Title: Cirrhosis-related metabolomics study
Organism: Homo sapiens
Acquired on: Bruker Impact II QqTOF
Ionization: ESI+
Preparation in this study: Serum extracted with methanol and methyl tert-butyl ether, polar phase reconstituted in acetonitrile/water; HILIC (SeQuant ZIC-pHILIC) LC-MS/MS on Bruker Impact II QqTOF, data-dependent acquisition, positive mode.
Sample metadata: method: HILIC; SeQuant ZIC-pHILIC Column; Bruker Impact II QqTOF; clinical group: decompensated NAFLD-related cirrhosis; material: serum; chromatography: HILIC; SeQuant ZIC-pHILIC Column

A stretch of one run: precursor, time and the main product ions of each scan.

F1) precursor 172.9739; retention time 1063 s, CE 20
Big peaks (over 20%) | 90.977, 104.992

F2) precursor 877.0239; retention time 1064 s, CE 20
Big peaks (over 20%) | 268.997, 433.005, 500.993, 515.009, 597.009, 679.009, 843.018
Mid-size peaks (5 to 20%) | 351.001, 418.989, 516.010, 582.995, 664.995, 747.003, 761.015, 829.000

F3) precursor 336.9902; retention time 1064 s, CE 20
Big peaks (over 20%) | 104.992, 186.994
Mid-size peaks (5 to 20%) | 90.976, 172.979, 254.981, 268.998
Small peaks (up to 5%) | 105.996

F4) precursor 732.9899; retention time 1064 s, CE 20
Big peaks (over 20%) | 268.998, 433.005, 515.011
Mid-size peaks (5 to 20%) | 104.993, 186.995, 351.001, 418.990, 597.011, 679.013

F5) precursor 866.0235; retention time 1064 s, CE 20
Big peaks (over 20%) | 268.998, 433.005, 515.008, 597.010, 679.015
Mid-size peaks (5 to 20%) | 351.001, 418.991, 500.991, 516.013, 665.005, 761.020, 843.014

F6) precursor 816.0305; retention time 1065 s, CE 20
Big peaks (over 20%) | 268.998, 433.006, 515.006, 597.013, 679.011, 761.021
Mid-size peaks (5 to 20%) | 350.998

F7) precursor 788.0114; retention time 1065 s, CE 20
Big peaks (over 20%) | 268.998, 433.005, 500.992, 515.007, 597.010, 679.016
Mid-size peaks (5 to 20%) | 254.981, 351.003, 418.993, 516.012, 761.019

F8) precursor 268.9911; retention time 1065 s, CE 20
Big peaks (over 20%) | 104.992
Mid-size peaks (5 to 20%) | 186.995
Small peaks (up to 5%) | 105.996

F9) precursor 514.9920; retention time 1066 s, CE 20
Big peaks (over 20%) | 104.992, 186.994, 268.997, 433.004
Mid-size peaks (5 to 20%) | 270.001, 351.001
Small peaks (up to 5%) | 187.997, 434.007

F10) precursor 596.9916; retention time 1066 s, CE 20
Big peaks (over 20%) | 186.994, 268.998, 433.004, 515.007
Mid-size peaks (5 to 20%) | 104.992, 270.001, 351.001
Small peaks (up to 5%) | 434.008, 516.011

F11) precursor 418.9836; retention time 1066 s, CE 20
Big peaks (over 20%) | 104.992, 186.995, 254.982, 268.997
Mid-size peaks (5 to 20%) | 90.977, 172.979
Small peaks (up to 5%) | 105.996, 187.997, 255.985, 270.001

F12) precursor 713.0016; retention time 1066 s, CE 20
Big peaks (over 20%) | 268.997, 433.004, 500.991, 515.007, 597.011
Mid-size peaks (5 to 20%) | 104.993, 186.994, 254.982, 270.001, 350.999, 418.989, 434.007, 501.996, 516.005, 582.996, 664.999, 679.011

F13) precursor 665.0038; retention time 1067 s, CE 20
Big peaks (over 20%) | 254.982, 268.998, 418.988, 433.007, 500.991, 515.006
Mid-size peaks (5 to 20%) | 104.992, 186.994, 270.001, 351.001, 434.011, 501.998, 582.996, 665.000
Small peaks (up to 5%) | 336.983, 516.006, 597.010

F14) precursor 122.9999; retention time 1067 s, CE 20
Big peaks (over 20%) | 81.031

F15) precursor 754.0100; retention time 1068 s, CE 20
Big peaks (over 20%) | 268.998, 433.006, 500.993, 515.007
Mid-size peaks (5 to 20%) | 104.992, 186.994, 254.982, 270.003, 351.003, 418.990, 434.008, 516.010, 582.994, 597.010, 664.997, 679.013, 747.010

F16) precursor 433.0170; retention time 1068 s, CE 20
Big peaks (over 20%) | 104.992, 186.995, 268.998
Small peaks (up to 5%) | 105.996, 187.998, 270.001

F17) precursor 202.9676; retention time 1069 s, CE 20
Big peaks (over 20%) | 104.992

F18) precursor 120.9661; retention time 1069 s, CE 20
Big peaks (over 20%) | 81.031

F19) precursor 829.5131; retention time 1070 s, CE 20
Big peaks (over 20%) | 268.998, 418.987, 433.004, 500.990, 515.007, 582.996, 665.000
Mid-size peaks (5 to 20%) | 254.982, 351.003, 434.009, 501.994, 516.013, 597.015, 679.015

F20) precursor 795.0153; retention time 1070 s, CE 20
Big peaks (over 20%) | 268.998, 351.002, 433.006, 500.992, 515.008, 516.009, 597.010, 679.013
Mid-size peaks (5 to 20%) | 186.994, 418.989, 582.993, 665.000, 747.003, 761.011

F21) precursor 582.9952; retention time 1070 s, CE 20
Big peaks (over 20%) | 104.992, 186.995, 254.982, 268.997, 418.988, 433.005, 500.993
Mid-size peaks (5 to 20%) | 270.002, 351.003, 515.008
Small peaks (up to 5%) | 172.978, 419.992, 434.010, 501.994, 516.010, 582.995

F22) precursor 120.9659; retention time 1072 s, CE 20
Big peaks (over 20%) | 81.031

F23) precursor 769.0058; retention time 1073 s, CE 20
Big peaks (over 20%) | 268.999, 284.972, 366.973, 433.003, 448.980, 515.009, 530.982

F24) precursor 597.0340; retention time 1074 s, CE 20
Big peaks (over 20%) | 186.995, 268.998, 433.005, 515.008
Mid-size peaks (5 to 20%) | 104.992, 270.002, 351.001, 434.007
Small peaks (up to 5%) | 516.012

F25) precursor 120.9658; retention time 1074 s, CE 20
Big peaks (over 20%) | 81.031

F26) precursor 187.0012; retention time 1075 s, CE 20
Big peaks (over 20%) | 104.992
Small peaks (up to 5%) | 105.996

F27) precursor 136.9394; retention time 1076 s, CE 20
Big peaks (over 20%) | 81.031

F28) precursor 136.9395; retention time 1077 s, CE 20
Big peaks (over 20%) | 81.031

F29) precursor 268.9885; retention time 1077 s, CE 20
Big peaks (over 20%) | 104.992
Mid-size peaks (5 to 20%) | 186.995
Small peaks (up to 5%) | 105.996

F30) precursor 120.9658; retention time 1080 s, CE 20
Big peaks (over 20%) | 81.031

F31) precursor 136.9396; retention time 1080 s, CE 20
Big peaks (over 20%) | 81.031

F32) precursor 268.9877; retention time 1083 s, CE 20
Big peaks (over 20%) | 104.992
Mid-size peaks (5 to 20%) | 186.995
Small peaks (up to 5%) | 105.996

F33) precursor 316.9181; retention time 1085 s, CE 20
Big peaks (over 20%) | 136.939

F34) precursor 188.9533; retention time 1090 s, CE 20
Big peaks (over 20%) | 104.993
Small peaks (up to 5%) | 105.996

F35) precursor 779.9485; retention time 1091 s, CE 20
Big peaks (over 20%) | 284.972, 300.946, 448.978, 464.953, 530.980, 532.942, 612.988, 614.947

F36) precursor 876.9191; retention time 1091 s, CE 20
Big peaks (over 20%) | 300.947, 382.948, 448.977, 464.949, 530.977, 546.953, 710.962, 874.973

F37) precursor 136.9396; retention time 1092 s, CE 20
Big peaks (over 20%) | 81.031

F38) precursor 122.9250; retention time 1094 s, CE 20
Big peaks (over 20%) | 81.031

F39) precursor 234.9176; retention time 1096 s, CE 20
Big peaks (over 20%) | 136.939

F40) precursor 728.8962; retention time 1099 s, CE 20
Big peaks (over 20%) | 300.945, 316.918, 398.924, 464.951, 546.953, 562.930

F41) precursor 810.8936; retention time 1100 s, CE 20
Big peaks (over 20%) | 300.943, 464.951, 546.953

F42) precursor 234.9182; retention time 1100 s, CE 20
Big peaks (over 20%) | 136.940
Mid-size peaks (5 to 20%) | 138.937

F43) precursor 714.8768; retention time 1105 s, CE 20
Big peaks (over 20%) | 300.944

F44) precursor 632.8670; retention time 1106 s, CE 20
Big peaks (over 20%) | 136.940, 300.946, 316.921, 466.912

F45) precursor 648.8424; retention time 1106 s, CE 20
Big peaks (over 20%) | 136.939, 300.945, 316.919

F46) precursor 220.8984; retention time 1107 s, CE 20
Big peaks (over 20%) | 136.940
Mid-size peaks (5 to 20%) | 138.938

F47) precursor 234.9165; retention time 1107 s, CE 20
Big peaks (over 20%) | 136.940

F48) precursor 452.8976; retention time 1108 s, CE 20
Big peaks (over 20%) | 122.925, 136.939, 286.930

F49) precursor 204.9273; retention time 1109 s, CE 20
Big peaks (over 20%) | 120.967, 122.924

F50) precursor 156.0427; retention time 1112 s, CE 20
Big peaks (over 20%) | 98.976

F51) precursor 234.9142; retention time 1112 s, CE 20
Big peaks (over 20%) | 136.940
